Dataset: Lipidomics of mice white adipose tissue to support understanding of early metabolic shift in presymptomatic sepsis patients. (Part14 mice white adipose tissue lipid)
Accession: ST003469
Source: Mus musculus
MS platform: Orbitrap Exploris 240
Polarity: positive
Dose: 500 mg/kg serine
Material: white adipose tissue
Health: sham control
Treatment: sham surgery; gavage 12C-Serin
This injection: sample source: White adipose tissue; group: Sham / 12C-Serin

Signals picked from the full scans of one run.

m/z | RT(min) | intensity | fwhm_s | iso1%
1005.167 | 13.51 | 6.8e6 | 5 | 95
989.186 | 13.51 | 6.3e6 | 5 | -
1176.292 | 13.51 | 5.0e6 | 5 | 72
877.160 | 13.51 | 3.4e6 | 4 | 68
1141.200 | 13.51 | 2.2e6 | 3 | 79
949.198 | 13.51 | 1.8e6 | 6 | 69
1157.182 | 13.51 | 1.6e6 | 5 | 63
1155.184 | 13.51 | 1.2e6 | 5 | -
1055.311 | 13.51 | 9.0e5 | 3 | -
626.535 | 13.51 | 8.3e5 | 7 | -
814.338 | 13.51 | 7.1e5 | 3 | -
1283.294 | 13.51 | 6.9e5 | 8 | -
797.310 | 13.51 | 6.3e5 | 3 | -
1117.230 | 13.51 | 5.9e5 | 3 | -
1168.283 | 13.51 | 5.5e5 | 7 | -
1101.203 | 13.51 | 5.0e5 | 3 | -
1118.222 | 13.52 | 5.8e6 | 4 | 95
1084.344 | 13.52 | 4.5e6 | 7 | 101
1011.251 | 13.52 | 2.3e6 | 4 | -
1174.287 | 13.52 | 1.9e6 | 6 | 107
1010.250 | 13.52 | 1.9e6 | 4 | -
1103.192 | 13.52 | 1.2e6 | 6 | 89
1160.266 | 13.52 | 7.5e5 | 9 | -
765.575 | 13.52 | 6.2e5 | 13 | -
1025.263 | 13.52 | 5.5e5 | 3 | -
802.248 | 13.53 | 2.4e6 | 4 | 66
1348.235 | 13.53 | 7.8e5 | 12 | -
1374.360 | 13.53 | 7.1e5 | 3 | 50
709.516 | 13.53 | 6.9e5 | 14 | -
1403.300 | 13.53 | 5.3e5 | 6 | -
1284.275 | 13.54 | 3.3e6 | 8 | 97
741.195 | 13.54 | 9.7e5 | 3 | 50
835.219 | 13.54 | 6.7e5 | 8 | -
863.288 | 13.55 | 7.8e6 | 3 | 85
1000.290 | 13.55 | 6.9e6 | 5 | 67
930.222 | 13.55 | 3.0e6 | 3 | -
1447.159 | 13.55 | 2.8e6 | 6 | 109
1287.272 | 13.55 | 2.7e6 | 6 | -
1297.343 | 13.55 | 2.4e6 | 5 | -
1255.281 | 13.55 | 2.4e6 | 21 | -
1340.333 | 13.55 | 1.4e6 | 4 | 107
1193.238 | 13.55 | 1.3e6 | 4 | -
950.285 | 13.55 | 1.3e6 | 3 | -
1102.193 | 13.55 | 1.1e6 | 6 | -
665.460 | 13.55 | 5.3e5 | 5 | -
1387.193 | 13.56 | 4.6e6 | 3 | 93
945.200 | 13.56 | 4.1e6 | 3 | 78
1386.194 | 13.56 | 3.2e6 | 3 | -
931.218 | 13.56 | 3.1e6 | 3 | 63
951.288 | 13.56 | 2.0e6 | 5 | -
1444.258 | 13.56 | 2.0e6 | 3 | -
1443.257 | 13.56 | 1.4e6 | 3 | -
1192.239 | 13.56 | 1.0e6 | 3 | -
548.504 | 13.56 | 9.2e5 | 6 | -
910.278 | 13.57 | 3.5e6 | 3 | -
909.280 | 13.57 | 2.9e6 | 3 | -
652.551 | 13.57 | 2.8e6 | 4 | 36
1059.256 | 13.58 | 7.8e6 | 6 | 70
889.234 | 13.58 | 7.3e6 | 3 | -
1058.255 | 13.58 | 6.3e6 | 6 | -
738.549 | 13.58 | 2.9e6 | 23 | -
993.329 | 13.58 | 2.3e6 | 3 | -
890.234 | 13.59 | 7.7e6 | 3 | 86
968.186 | 13.59 | 5.5e6 | 3 | -
1209.274 | 13.59 | 2.0e6 | 15 | -
430.090 | 13.61 | 2.7e6 | 5 | -
429.089 | 13.62 | 5.1e6 | 6 | -
344.976 | 13.62 | 2.3e6 | 5 | -
283.031 | 13.62 | 1.7e6 | 4 | -
1148.109 | 13.63 | 7.8e6 | 3 | -
268.978 | 13.63 | 6.3e6 | 5 | -
1371.363 | 13.63 | 5.1e6 | 6 | 99
1133.297 | 13.63 | 5.1e6 | 3 | -
371.101 | 13.63 | 4.5e6 | 5 | -
1172.336 | 13.63 | 3.4e6 | 3 | -
286.837 | 13.63 | 3.3e6 | 4 | -
227.450 | 13.63 | 3.2e6 | 5 | -
286.586 | 13.63 | 3.1e6 | 4 | -
415.037 | 13.63 | 2.9e6 | 3 | -
287.336 | 13.63 | 2.7e6 | 4 | -
225.043 | 13.63 | 2.7e6 | 5 | -
281.051 | 13.63 | 2.1e6 | 6 | -
287.327 | 13.63 | 2.0e6 | 3 | -
285.010 | 13.64 | 6.9e6 | 5 | -
1173.339 | 13.64 | 6.8e6 | 5 | -
1187.352 | 13.64 | 6.7e6 | 5 | -
445.120 | 13.64 | 3.4e6 | 5 | -
287.086 | 13.64 | 3.4e6 | 3 | -
308.026 | 13.64 | 3.0e6 | 5 | -
1160.343 | 13.64 | 1.7e6 | 5 | -
1253.283 | 13.66 | 8.0e6 | 7 | 74
1370.363 | 13.66 | 3.1e6 | 7 | -
1161.341 | 13.66 | 2.7e6 | 4 | -
696.239 | 13.66 | 2.7e6 | 3 | -
697.241 | 13.66 | 2.6e6 | 3 | -
980.332 | 13.67 | 6.1e6 | 3 | 87
817.194 | 13.67 | 5.3e6 | 3 | -
1118.225 | 13.67 | 5.3e6 | 3 | 105
971.305 | 13.67 | 4.2e6 | 3 | 54
819.192 | 13.67 | 4.1e6 | 3 | -
891.219 | 13.67 | 2.8e6 | 3 | 70
1157.181 | 13.67 | 2.3e6 | 3 | -
1024.362 | 13.67 | 1.9e6 | 3 | -
930.223 | 13.67 | 1.7e6 | 3 | -
1236.266 | 13.67 | 1.6e6 | 5 | -
946.200 | 13.67 | 1.2e6 | 3 | -
1162.281 | 13.68 | 6.8e6 | 4 | 115
1176.290 | 13.68 | 4.5e6 | 4 | 101
1296.343 | 13.68 | 4.1e6 | 10 | 123
1121.222 | 13.68 | 3.0e6 | 3 | -
954.301 | 13.68 | 2.9e6 | 4 | -
1210.277 | 13.68 | 2.8e6 | 11 | -
1000.288 | 13.68 | 2.7e6 | 12 | 74
1141.201 | 13.68 | 2.6e6 | 3 | -
1025.363 | 13.68 | 2.1e6 | 3 | 73
1174.286 | 13.68 | 1.7e6 | 6 | -
1117.230 | 13.68 | 1.4e6 | 3 | -
850.252 | 13.68 | 1.2e6 | 15 | -
1102.197 | 13.68 | 1.2e6 | 5 | -
1181.294 | 13.68 | 1.2e6 | 3 | -
1143.207 | 13.68 | 1.1e6 | 3 | -
1129.374 | 13.68 | 6.7e5 | 5 | -
586.541 | 13.69 | 6.7e6 | 4 | 41
678.567 | 13.69 | 5.3e6 | 6 | 41
1160.003 | 13.69 | 4.7e6 | 3 | 67
551.503 | 13.69 | 4.5e6 | 3 | 38
607.470 | 13.69 | 2.8e6 | 3 | 40
683.522 | 13.69 | 1.7e6 | 4 | 40
1155.184 | 13.69 | 1.3e6 | 3 | -
1238.266 | 13.69 | 1.1e6 | 6 | -
1266.341 | 13.69 | 9.9e5 | 7 | -
1101.212 | 13.69 | 7.7e5 | 8 | -
1085.186 | 13.69 | 6.4e5 | 5 | -
1221.345 | 13.69 | 5.5e5 | 3 | -
1084.344 | 13.70 | 2.1e6 | 3 | 95
1206.296 | 13.70 | 1.9e6 | 8 | -
1289.270 | 13.70 | 1.2e6 | 7 | -
1264.346 | 13.70 | 1.0e6 | 3 | -
852.251 | 13.70 | 9.0e5 | 14 | -
629.196 | 13.70 | 8.5e5 | 15 | -
734.628 | 13.70 | 7.6e5 | 6 | -
1201.177 | 13.70 | 5.1e5 | 3 | -
1414.222 | 13.71 | 2.7e6 | 5 | 127
1268.250 | 13.71 | 2.1e6 | 6 | -
1341.335 | 13.71 | 2.1e6 | 8 | 110
708.512 | 13.71 | 2.0e6 | 15 | 44
1224.249 | 13.71 | 1.6e6 | 8 | -
1226.247 | 13.71 | 9.0e5 | 4 | -
1324.306 | 13.71 | 8.6e5 | 5 | -
912.273 | 13.71 | 7.7e5 | 6 | -
1326.315 | 13.71 | 7.4e5 | 5 | 92
1322.323 | 13.71 | 6.4e5 | 3 | -
1429.240 | 13.72 | 2.1e6 | 4 | 93
1267.263 | 13.72 | 1.3e6 | 3 | -
1104.194 | 13.72 | 7.2e5 | 6 | -
633.486 | 13.73 | 4.7e6 | 4 | 36
722.528 | 13.73 | 1.7e6 | 15 | 46
1401.303 | 13.73 | 1.3e6 | 13 | 89
313.274 | 13.73 | 1.2e6 | 6 | -
665.461 | 13.73 | 7.1e5 | 12 | -
1130.364 | 13.73 | 6.1e5 | 6 | -
668.618 | 13.73 | 6.1e5 | 7 | -
1212.035 | 13.75 | 3.5e6 | 3 | 93
680.481 | 13.75 | 2.8e6 | 33 | -
577.519 | 13.75 | 2.5e6 | 5 | 29
595.530 | 13.75 | 1.6e6 | 4 | -
978.354 | 13.75 | 1.4e6 | 3 | 90
654.603 | 13.75 | 1.1e6 | 3 | -
638.656 | 13.75 | 6.8e5 | 4 | -
685.500 | 13.75 | 6.5e5 | 3 | -
679.482 | 13.75 | 6.2e5 | 3 | -
1404.300 | 13.75 | 5.8e5 | 8 | -
1324.172 | 13.76 | 4.3e6 | 3 | 112
950.324 | 13.76 | 4.0e6 | 3 | 82
1284.274 | 13.76 | 3.4e6 | 29 | -
709.541 | 13.76 | 3.3e6 | 3 | 62
1338.188 | 13.76 | 3.1e6 | 3 | 111
746.630 | 13.76 | 1.9e6 | 3 | -
964.339 | 13.76 | 1.7e6 | 4 | 89
1319.072 | 13.76 | 1.2e6 | 3 | 90
851.252 | 13.76 | 9.9e5 | 14 | -
1318.073 | 13.76 | 8.4e5 | 3 | -
704.212 | 13.76 | 8.1e5 | 14 | -
1381.240 | 13.76 | 7.9e5 | 3 | -
223.064 | 13.76 | 7.5e5 | 16 | -
1368.225 | 13.76 | 7.1e5 | 3 | -
1286.271 | 13.77 | 4.5e6 | 31 | -
662.572 | 13.77 | 3.6e6 | 4 | 40
1208.285 | 13.77 | 3.3e6 | 13 | 106
760.645 | 13.77 | 2.7e6 | 4 | 49
1207.296 | 13.77 | 2.4e6 | 12 | -
725.511 | 13.77 | 1.9e6 | 4 | 40
1026.283 | 13.77 | 1.8e6 | 4 | 79
732.615 | 13.77 | 1.8e6 | 3 | 47
667.527 | 13.77 | 9.7e5 | 3 | -
1311.258 | 13.77 | 8.5e5 | 7 | -
1213.271 | 13.77 | 7.6e5 | 10 | -
1290.268 | 13.77 | 6.8e5 | 14 | -
429.089 | 13.77 | 6.1e5 | 3 | -
739.552 | 13.77 | 5.7e5 | 13 | -
